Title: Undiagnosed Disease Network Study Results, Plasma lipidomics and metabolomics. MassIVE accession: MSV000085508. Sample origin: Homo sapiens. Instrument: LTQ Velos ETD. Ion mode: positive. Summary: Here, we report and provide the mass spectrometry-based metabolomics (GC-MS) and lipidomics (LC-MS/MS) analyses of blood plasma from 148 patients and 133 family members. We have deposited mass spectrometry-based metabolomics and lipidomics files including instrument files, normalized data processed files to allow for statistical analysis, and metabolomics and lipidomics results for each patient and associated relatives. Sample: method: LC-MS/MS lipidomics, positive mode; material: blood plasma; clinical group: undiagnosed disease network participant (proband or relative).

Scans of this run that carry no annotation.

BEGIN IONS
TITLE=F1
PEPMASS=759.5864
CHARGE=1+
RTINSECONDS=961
742.5691 49
741.6452 43
729.7062 56
701.5671 80
700.5388 100
699.4250 35
619.0414 94
524.3162 23
502.4230 31
183.9718 35
END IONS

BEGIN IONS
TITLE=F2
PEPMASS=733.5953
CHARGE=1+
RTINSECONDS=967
727.3259 6
716.4703 10
715.4976 87
714.6061 6
698.5137 7
697.5245 17
675.4249 8
674.3856 5
503.1398 12
183.9642 100
END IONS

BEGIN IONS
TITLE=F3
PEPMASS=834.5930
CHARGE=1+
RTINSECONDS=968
817.5416 4
816.5048 100
798.3896 5
776.4385 5
749.5009 5
698.4627 14
672.4988 3
654.5444 2
510.4250 10
492.4380 51
END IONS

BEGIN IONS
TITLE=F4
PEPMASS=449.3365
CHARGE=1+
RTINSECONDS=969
440.5141 24
432.2893 19
431.3102 100
419.3286 30
413.3905 7
407.1854 8
390.3320 11
389.2018 27
358.3676 10
141.1715 12
END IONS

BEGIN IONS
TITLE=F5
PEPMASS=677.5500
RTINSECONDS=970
186.0778 14
185.0771 28
184.0735 100
125.0000 2
END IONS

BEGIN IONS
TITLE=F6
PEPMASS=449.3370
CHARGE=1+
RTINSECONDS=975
361.0243 63
345.0116 100
343.0204 72
323.3428 60
232.2507 62
226.2136 66
174.8187 55
155.0513 53
97.9468 63
END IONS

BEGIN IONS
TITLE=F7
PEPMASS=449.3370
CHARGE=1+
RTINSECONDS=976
441.3646 6
440.4301 13
433.0004 100
432.2870 28
431.2049 41
407.0968 6
391.3559 7
389.1794 11
345.0180 9
337.1292 6
END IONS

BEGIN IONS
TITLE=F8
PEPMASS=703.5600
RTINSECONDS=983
685.5166 11
684.4151 5
185.9998 10
184.9704 28
183.9938 100
END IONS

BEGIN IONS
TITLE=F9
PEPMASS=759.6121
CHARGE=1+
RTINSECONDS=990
686.0551 4
680.4373 5
576.4968 32
503.2885 4
500.4822 5
444.2190 13
341.0177 4
185.0766 12
184.0735 100
104.1070 4
END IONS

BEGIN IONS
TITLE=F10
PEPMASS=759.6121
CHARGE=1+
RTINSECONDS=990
759.6068 28
741.5768 30
701.4150 24
700.4595 100
620.8771 16
618.4288 25
576.4340 51
523.1637 16
503.2471 17
183.9211 32
END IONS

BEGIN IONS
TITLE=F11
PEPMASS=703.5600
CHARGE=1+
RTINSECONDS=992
685.5312 15
684.4622 5
186.0088 11
185.0072 35
184.0086 100
END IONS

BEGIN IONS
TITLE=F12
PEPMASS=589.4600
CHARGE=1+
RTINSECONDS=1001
580.5532 9
572.3190 18
571.3907 64
570.5059 11
553.2754 8
531.3361 100
529.4052 8
509.6910 11
399.1036 6
313.1546 5
END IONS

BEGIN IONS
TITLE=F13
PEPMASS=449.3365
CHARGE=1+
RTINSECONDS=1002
440.3307 19
433.3151 9
432.2870 27
431.3183 100
392.2987 9
391.2231 19
389.1657 29
387.3460 9
386.1588 8
263.2325 9
END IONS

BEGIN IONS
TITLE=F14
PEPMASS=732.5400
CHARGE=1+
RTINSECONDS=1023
591.4908 5
185.9856 11
184.9910 27
183.9729 100
END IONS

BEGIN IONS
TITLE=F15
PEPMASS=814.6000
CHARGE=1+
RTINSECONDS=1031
756.5722 24
755.4541 14
629.5601 100
628.6505 27
627.5704 13
END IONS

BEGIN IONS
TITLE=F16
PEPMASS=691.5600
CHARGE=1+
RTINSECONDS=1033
673.4771 10
672.5070 5
186.0043 10
184.9937 30
183.9651 100
END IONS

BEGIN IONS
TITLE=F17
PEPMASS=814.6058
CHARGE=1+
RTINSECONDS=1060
673.5215 11
629.5389 9
526.3250 10
525.3172 13
524.3143 20
504.3368 14
503.3318 28
502.3305 64
184.0734 100
181.0249 9
END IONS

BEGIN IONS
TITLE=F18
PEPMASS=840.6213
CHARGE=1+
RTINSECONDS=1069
822.5914 5
804.6203 5
782.5461 100
781.4332 26
780.6254 8
699.4581 7
657.5247 7
655.4942 15
560.2217 8
502.3348 5
END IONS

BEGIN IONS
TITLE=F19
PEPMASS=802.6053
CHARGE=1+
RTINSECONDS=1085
743.4589 5
720.4562 4
683.4526 3
619.4685 30
597.4865 5
444.2190 8
185.0772 10
184.0734 100
146.9818 13
125.0003 3
END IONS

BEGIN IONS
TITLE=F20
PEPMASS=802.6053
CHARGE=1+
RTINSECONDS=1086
759.3923 7
744.5444 100
743.5021 77
742.6965 20
720.4812 5
682.5290 6
619.5055 15
617.6898 4
444.2397 5
184.0924 12
END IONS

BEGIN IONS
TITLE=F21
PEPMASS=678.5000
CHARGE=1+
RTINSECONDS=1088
537.4791 100
536.4777 14
535.4722 12
254.2542 3
210.1935 4
209.1899 4
184.0735 31
109.1012 4
97.1012 3
95.0855 3
END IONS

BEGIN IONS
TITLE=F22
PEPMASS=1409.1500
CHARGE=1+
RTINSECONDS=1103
889.6069 20
888.6512 56
887.6489 64
886.6237 27
719.6777 3
718.6299 4
706.5397 19
705.5557 65
704.5731 100
703.6152 69
END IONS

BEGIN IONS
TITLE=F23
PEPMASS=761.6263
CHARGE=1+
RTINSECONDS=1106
743.6740 68
732.7195 26
703.6091 54
635.0639 22
634.1354 100
599.5480 22
578.4993 21
520.5411 20
462.9161 20
184.0737 46
END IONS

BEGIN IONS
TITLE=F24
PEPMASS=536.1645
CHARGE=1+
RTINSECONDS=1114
415.0371 56
359.0288 12
344.9768 17
341.0179 16
326.9660 11
299.0620 73
281.0514 100
221.0845 14
149.0450 51
147.0658 13
END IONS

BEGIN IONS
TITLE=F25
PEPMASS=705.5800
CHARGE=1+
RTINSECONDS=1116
186.0777 11
185.0770 27
184.0734 100
124.9997 4
END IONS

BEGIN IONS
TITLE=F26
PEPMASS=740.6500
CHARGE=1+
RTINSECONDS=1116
722.6688 11
710.7820 22
599.5541 3
520.5342 2
186.0100 8
185.0191 23
184.0289 100
END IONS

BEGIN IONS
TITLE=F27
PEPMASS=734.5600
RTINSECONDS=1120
186.0132 12
185.0288 28
184.0318 100
END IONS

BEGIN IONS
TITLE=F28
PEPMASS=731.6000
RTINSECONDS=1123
186.0776 10
185.0768 24
184.0732 100
124.9997 2
END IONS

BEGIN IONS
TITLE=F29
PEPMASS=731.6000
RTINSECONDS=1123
713.4780 19
185.9867 9
184.9958 25
183.9934 100
END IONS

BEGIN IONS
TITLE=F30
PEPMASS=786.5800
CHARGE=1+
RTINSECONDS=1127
645.4854 3
187.0814 8
186.0779 39
185.0771 41
184.0736 100
124.9999 4
END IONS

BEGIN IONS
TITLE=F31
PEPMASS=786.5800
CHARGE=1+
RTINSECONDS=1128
743.4961 8
645.4789 9
187.0263 12
186.0244 40
185.0347 44
184.0060 100
END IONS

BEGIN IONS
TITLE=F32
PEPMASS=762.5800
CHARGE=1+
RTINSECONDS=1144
187.0815 10
186.0778 46
185.0771 44
184.0735 100
124.9999 4
END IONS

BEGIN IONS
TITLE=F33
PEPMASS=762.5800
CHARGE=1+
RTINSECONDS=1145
187.0172 8
186.0407 47
185.0538 56
184.0276 100
END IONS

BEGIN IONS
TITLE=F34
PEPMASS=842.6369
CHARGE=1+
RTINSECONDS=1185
784.5414 100
783.5178 18
767.5822 2
657.5575 4
184.0000 13
END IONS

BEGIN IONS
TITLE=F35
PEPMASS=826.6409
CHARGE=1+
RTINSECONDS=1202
808.6071 8
806.8837 6
796.3461 7
768.5384 100
767.4722 97
766.3837 20
464.2781 7
462.2047 9
440.2116 13
184.0820 34
END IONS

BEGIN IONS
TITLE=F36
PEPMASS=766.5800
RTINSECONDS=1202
707.4962 10
706.4914 28
705.5303 3
625.5367 100
526.3184 3
184.0423 26
END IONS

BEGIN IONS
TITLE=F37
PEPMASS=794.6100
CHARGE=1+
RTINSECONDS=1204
736.5216 2
735.5253 69
734.7402 8
611.5267 17
185.0356 3
184.0504 100
END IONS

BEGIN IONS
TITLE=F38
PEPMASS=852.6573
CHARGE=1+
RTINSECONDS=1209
835.5927 8
834.6377 11
833.6935 11
832.6934 9
823.6740 8
794.5991 100
793.7291 31
793.0484 31
669.3989 13
464.4415 14
END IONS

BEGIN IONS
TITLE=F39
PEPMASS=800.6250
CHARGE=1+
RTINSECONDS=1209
782.5736 10
771.2355 32
742.5660 19
741.5535 25
490.3428 10
464.3536 16
416.2765 100
385.2633 23
185.0957 10
184.0100 54
END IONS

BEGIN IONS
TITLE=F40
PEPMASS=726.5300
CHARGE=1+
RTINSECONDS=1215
708.4258 24
707.4639 17
366.1730 41
365.1835 100
364.2013 92
363.2293 16
362.2099 33
361.2001 20
267.2004 2
266.3155 3
END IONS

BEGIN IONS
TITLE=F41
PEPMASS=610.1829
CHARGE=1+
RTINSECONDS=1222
415.0371 11
400.9847 17
355.0702 100
299.0618 16
285.0098 29
281.0513 23
266.9990 13
239.0950 11
221.0845 35
149.0449 19
END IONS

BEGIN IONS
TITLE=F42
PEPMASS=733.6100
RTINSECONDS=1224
186.0778 11
185.0769 26
184.0733 100
END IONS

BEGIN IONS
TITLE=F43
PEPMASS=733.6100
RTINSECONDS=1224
715.6754 14
186.0269 11
185.0274 35
184.0259 100
END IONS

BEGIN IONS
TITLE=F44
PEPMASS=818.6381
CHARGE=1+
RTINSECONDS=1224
760.6620 100
759.5421 59
758.5457 7
690.1959 3
677.6132 5
654.7646 2
633.7117 3
552.2257 3
526.3142 2
184.0179 47
END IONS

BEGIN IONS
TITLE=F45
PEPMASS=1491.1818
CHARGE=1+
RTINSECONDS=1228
944.6571 97
943.6284 95
775.6699 8
774.5717 10
761.5830 74
760.5861 100
745.6328 4
732.5981 52
731.5961 69
713.6258 4
END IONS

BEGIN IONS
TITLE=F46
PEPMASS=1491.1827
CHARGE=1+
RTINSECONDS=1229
943.5980 100
774.5919 9
760.5447 88
745.6036 3
731.5524 59
713.5813 2
END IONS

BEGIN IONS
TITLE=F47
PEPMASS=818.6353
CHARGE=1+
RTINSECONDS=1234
760.5672 100
759.7053 9
633.5164 48
183.9456 21
END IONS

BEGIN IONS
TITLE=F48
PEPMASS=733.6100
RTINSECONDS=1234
186.0777 11
185.0770 26
184.0734 100
END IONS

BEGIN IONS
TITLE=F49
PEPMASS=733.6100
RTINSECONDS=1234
715.6484 19
186.0966 9
185.0392 29
184.0037 100
END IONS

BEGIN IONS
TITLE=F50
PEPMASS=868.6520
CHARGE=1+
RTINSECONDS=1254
868.6446 4
810.5942 100
809.5714 11
808.5951 10
683.4781 10
584.5377 3
506.4537 2
502.3838 9
464.3280 3
END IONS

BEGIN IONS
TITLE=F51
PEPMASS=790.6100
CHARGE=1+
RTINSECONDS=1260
187.0814 8
186.0779 40
185.0771 41
184.0736 100
124.9998 4
END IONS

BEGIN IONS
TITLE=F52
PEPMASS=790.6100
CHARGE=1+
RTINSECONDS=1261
747.4224 7
649.5812 11
527.3334 2
187.0636 10
186.0353 47
185.0206 49
184.0267 100
END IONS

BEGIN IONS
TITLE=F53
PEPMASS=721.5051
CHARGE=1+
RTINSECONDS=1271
281.3044 3
280.2998 15
186.0779 3
185.0769 13
184.0734 100
124.9993 2
END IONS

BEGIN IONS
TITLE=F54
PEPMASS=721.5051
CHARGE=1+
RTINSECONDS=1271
704.6783 2
703.4919 7
665.2262 3
663.5363 4
597.5339 24
596.6401 5
479.4003 5
280.2602 34
185.0199 16
184.0074 100
END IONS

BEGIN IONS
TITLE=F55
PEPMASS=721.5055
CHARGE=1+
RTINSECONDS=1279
186.0777 14
185.0770 27
184.0734 100
124.9999 3
END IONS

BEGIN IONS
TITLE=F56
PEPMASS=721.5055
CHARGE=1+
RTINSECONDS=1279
481.4303 4
480.4175 6
479.4534 4
186.1340 17
185.0364 34
184.0481 100
END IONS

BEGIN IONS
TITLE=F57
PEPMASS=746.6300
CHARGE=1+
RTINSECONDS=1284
728.5853 10
605.5109 25
604.6678 5
603.4810 2
505.3820 2
186.0541 4
185.0011 20
184.0159 100
END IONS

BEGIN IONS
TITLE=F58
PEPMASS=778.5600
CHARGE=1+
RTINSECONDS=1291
760.5652 29
759.6371 10
394.3051 45
393.2937 100
392.3081 79
390.3094 25
389.3256 10
387.2736 22
386.2969 38
385.2712 20
END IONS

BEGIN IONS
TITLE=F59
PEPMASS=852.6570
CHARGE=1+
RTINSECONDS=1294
822.8740 6
794.5570 65
793.4921 100
792.4767 10
770.5225 5
767.5603 3
721.4648 8
720.8271 3
699.5916 4
669.5437 11
END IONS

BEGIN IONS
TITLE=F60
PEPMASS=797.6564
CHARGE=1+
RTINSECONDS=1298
797.6504 8
780.7481 20
779.7129 5
755.4665 76
738.4112 5
675.6043 5
657.5271 11
414.3226 5
185.0034 16
184.0236 100
END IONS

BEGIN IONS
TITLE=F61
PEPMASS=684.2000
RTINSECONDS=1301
429.0887 100
400.9847 14
359.0287 71
355.0703 92
341.0178 85
281.0514 18
239.0952 15
225.0431 23
221.0845 45
149.0450 21
END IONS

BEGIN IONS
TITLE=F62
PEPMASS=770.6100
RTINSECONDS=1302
711.4765 5
710.4942 14
629.5137 100
407.2551 6
364.2048 8
184.0116 22
END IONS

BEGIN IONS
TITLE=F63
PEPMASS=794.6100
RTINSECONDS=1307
735.5446 15
734.5480 21
653.5696 100
526.3168 3
184.0573 18
END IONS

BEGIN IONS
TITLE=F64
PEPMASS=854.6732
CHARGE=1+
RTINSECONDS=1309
837.5320 24
836.7758 12
825.1390 14
796.5400 100
795.5788 42
769.6122 17
671.5550 10
492.4379 23
490.3615 12
184.0829 9
END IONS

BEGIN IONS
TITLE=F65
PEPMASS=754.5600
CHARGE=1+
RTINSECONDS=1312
736.5966 33
735.6972 4
613.5890 3
394.3139 58
393.3041 100
392.3042 67
363.2986 18
362.2917 28
361.2814 16
END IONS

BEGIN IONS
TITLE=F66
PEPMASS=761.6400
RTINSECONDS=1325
743.6790 16
186.0462 10
185.0123 28
184.0248 100
END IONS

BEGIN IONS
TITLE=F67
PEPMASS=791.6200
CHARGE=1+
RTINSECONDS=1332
186.0779 16
185.0772 28
184.0737 100
125.0000 4
END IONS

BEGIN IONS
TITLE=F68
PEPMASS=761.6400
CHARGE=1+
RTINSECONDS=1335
743.5850 15
742.7841 4
185.9989 10
184.9776 31
184.0111 100
END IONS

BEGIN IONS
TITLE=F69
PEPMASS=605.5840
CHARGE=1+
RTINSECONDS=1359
588.4933 98
586.5595 3
570.5443 100
569.7188 6
346.3451 76
345.3718 4
300.2081 4
299.2461 83
END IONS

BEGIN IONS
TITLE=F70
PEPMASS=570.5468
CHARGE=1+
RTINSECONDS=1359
496.4401 8
328.2252 18
299.1533 41
272.2150 100
271.2404 12
254.1942 28
225.0970 51
149.0165 7
134.9816 13
123.0556 6
END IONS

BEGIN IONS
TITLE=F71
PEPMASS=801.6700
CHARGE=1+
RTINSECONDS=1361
783.7007 13
782.6412 16
186.0234 3
185.0428 19
184.0565 100
END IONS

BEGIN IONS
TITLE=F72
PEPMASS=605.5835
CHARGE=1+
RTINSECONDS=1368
588.4863 100
587.5979 20
586.4871 4
570.4855 78
569.5180 9
346.2765 77
345.3972 4
299.1951 86
265.2090 6
264.2116 7
END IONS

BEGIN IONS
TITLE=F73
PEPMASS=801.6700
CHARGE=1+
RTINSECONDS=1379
783.6903 13
782.6245 14
185.9854 5
184.9996 20
183.9865 100
END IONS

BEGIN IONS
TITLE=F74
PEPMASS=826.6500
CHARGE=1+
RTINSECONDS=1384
808.6673 2
797.2351 12
796.3958 30
767.5370 5
766.6047 3
630.5508 2
616.6263 3
186.0080 6
184.9918 23
183.9996 100
END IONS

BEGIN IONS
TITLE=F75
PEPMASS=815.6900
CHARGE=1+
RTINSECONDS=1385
807.0195 2
798.7081 2
797.5934 29
796.5013 7
794.4405 2
759.5533 10
691.5563 3
185.9498 9
184.9571 28
183.9734 100
END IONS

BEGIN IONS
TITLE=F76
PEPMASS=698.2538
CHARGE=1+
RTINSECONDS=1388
369.1219 10
299.0618 33
295.1031 28
281.0512 41
239.0951 35
225.0430 72
221.0845 100
207.0325 21
149.0449 50
147.0657 15
END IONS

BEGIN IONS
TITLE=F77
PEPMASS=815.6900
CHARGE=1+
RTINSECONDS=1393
797.6453 24
796.6735 2
186.0215 9
185.0328 26
184.0158 100
END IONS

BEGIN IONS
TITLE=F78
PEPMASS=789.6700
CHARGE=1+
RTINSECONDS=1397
771.6807 12
770.7058 13
186.0463 4
185.0488 20
184.0278 100
END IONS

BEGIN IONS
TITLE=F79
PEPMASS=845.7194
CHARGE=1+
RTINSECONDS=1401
836.3135 77
827.6865 66
816.7053 47
815.9572 53
761.5924 100
753.7676 24
607.4847 29
530.4076 33
268.1003 46
184.0291 69
END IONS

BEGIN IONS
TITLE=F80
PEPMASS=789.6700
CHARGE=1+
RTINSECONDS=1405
771.6727 19
770.6154 7
186.0323 9
185.0652 25
184.0535 100
END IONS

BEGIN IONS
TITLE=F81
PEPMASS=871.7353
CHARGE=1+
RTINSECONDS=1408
853.7211 29
852.1787 17
835.8887 18
826.6376 17
825.5811 16
813.6902 100
812.5687 77
787.7006 43
688.5278 60
268.1165 50
END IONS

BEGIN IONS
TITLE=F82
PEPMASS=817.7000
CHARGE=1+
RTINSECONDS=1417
799.7489 14
798.6017 3
788.6310 9
774.4972 3
630.6728 5
612.7372 2
503.3568 4
186.0074 11
185.0092 26
184.0257 100
END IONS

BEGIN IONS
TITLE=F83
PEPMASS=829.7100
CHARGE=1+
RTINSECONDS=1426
819.9772 3
811.7067 32
800.2858 8
799.4496 20
770.6447 4
619.5468 7
618.6424 7
186.0368 7
185.0091 26
184.0318 100
END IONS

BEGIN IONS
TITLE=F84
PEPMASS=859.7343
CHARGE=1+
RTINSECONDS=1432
842.5612 15
841.7059 62
829.7709 100
800.6561 24
799.8540 13
475.3941 65
474.3651 77
386.4158 15
385.2364 11
184.0271 11
END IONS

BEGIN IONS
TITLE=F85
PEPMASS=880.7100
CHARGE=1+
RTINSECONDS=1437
593.4445 4
592.4719 3
186.0226 4
185.0023 21
184.0162 100
END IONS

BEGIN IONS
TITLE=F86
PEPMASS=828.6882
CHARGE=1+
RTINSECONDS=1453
810.7614 8
799.3570 34
798.5365 33
769.6335 3
768.6346 5
633.5825 4
632.6844 6
519.0906 3
184.9322 4
184.0182 100
END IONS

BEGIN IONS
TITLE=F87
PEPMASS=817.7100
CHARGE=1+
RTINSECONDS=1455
799.6459 25
798.7178 3
185.9834 7
184.9468 26
183.9727 100
END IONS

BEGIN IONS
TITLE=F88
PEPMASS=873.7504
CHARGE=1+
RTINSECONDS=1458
856.6403 51
855.7781 91
853.7794 31
837.7564 35
815.6281 98
781.6697 34
690.5999 61
635.4681 100
614.8187 46
183.9360 34
END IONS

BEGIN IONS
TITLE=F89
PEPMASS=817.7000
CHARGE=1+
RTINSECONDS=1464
799.7759 30
186.1120 10
185.0468 29
184.0273 100
END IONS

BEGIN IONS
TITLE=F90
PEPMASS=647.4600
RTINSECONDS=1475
647.4644 76
629.6121 2
591.3682 33
535.2993 3
479.2783 2
441.2588 100
385.1886 13
347.1558 7
END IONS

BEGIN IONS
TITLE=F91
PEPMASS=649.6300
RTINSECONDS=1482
632.5809 59
631.6716 100
631.0481 7
619.6362 9
593.3531 33
589.4716 4
537.2944 4
443.2970 42
442.3239 25
441.3399 9
END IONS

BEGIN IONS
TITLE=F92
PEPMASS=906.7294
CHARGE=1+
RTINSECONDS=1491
906.7209 75
889.7224 35
888.7601 15
847.5687 28
846.5774 25
620.4965 8
597.3988 38
595.4952 21
548.4576 11
183.9423 100
END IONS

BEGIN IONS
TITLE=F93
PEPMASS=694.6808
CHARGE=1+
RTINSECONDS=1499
677.6022 15
676.6255 100
663.3527 3
659.6300 6
658.8112 12
636.6398 39
635.5131 4
618.5757 33
397.4240 4
282.2514 3
END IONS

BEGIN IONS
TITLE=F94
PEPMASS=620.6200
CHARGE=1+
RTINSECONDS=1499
602.6214 12
283.2824 25
282.2794 25
266.2747 14
265.2720 100
264.2687 97
253.2722 11
252.2706 10
251.2565 23
250.2532 24
END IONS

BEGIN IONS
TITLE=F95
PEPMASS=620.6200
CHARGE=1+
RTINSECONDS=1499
602.5527 77
601.5759 100
590.5680 10
589.5931 15
282.2235 6
266.2353 15
265.2164 50
264.2157 48
251.2217 11
250.2066 12
END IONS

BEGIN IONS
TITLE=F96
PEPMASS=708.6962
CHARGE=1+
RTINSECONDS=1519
690.6298 18
673.5908 9
672.6174 5
663.5276 6
654.0621 6
652.7833 6
650.5960 87
648.5925 5
632.5984 100
562.2277 5
END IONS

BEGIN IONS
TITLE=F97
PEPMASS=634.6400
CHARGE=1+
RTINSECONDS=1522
634.6469 13
616.6374 15
284.2849 7
283.2824 23
282.2794 17
266.2744 27
265.2720 100
264.2687 75
253.2722 12
252.2687 9
END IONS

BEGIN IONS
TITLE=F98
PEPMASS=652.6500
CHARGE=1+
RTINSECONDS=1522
634.6495 100
616.6390 6
368.3888 4
354.3731 9
316.3204 6
298.3106 22
284.2951 8
280.2999 10
268.3003 7
266.2859 4
END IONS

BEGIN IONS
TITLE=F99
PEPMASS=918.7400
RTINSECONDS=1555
901.7536 100
900.8080 28
624.5189 15
623.5121 28
622.5101 28
621.5007 20
599.5172 47
598.5226 57
597.5239 46
596.5020 34
END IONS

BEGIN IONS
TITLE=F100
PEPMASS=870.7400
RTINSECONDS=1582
853.6764 100
852.8665 20
835.6298 10
599.4467 18
598.4680 17
575.4164 23
574.4209 25
573.4407 22
572.4339 16
571.4563 7
END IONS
